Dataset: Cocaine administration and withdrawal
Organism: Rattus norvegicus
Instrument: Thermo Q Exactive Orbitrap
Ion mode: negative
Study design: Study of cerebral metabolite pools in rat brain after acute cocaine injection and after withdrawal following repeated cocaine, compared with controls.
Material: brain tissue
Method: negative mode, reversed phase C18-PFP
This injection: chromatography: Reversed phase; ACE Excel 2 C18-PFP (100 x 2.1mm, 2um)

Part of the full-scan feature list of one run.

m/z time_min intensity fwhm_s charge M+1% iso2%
636.9 5.43 1.5e5 2 - - -
560.6 5.44 2.1e6 3 - - -
509.1 5.44 9.4e5 2 - - -
878.5 5.44 1.1e5 6 - - -
639.7 5.44 5.7e4 2 - - -
537.0 5.44 4.7e6 1 1 30 9
293.3 5.44 3.4e5 1 - - -
351.2 5.44 1.4e5 3 - - -
535.4 5.44 1.4e5 3 - - -
353.2 5.44 8.4e4 4 - - -
473.4 5.45 2.3e6 2 1 29 6
548.7 5.45 1.9e5 2 - - -
873.6 5.45 1.1e5 4 1 60 -
326.8 5.46 2.2e6 2 1 23 -
588.3 5.46 2.0e5 2 - - -
626.7 5.46 1.6e5 2 - - -
890.4 5.46 1.2e5 2 - - -
632.9 5.46 1.1e5 4 - - -
687.5 5.46 4.9e4 4 - - -
281.3 5.46 1.3e8 3 1 20 2
562.9 5.46 5.4e7 2 1 29 5
562.0 5.46 8.7e6 2 - - -
613.1 5.46 8.8e5 2 - - -
585.5 5.46 7.1e5 2 - - -
587.4 5.46 2.3e5 4 - - -
393.7 5.46 1.2e5 3 - - -
889.7 5.46 7.6e4 3 - - -
879.7 5.46 6.6e4 5 - - -
498.4 5.47 9.3e5 2 1 20 -
614.4 5.47 1.4e5 4 - - -
635.2 5.47 1.2e5 2 - - -
633.9 5.47 9.3e4 3 - - -
663.2 5.47 9.2e4 2 - - -
355.4 5.47 9.0e4 3 - - -
952.3 5.47 8.0e4 3 - - -
899.7 5.47 7.9e4 1 - - -
476.5 5.47 6.7e4 4 - - -
425.3 5.47 4.9e4 4 - - -
640.3 5.48 1.4e6 2 1 20 -
628.3 5.48 5.1e4 2 - - -
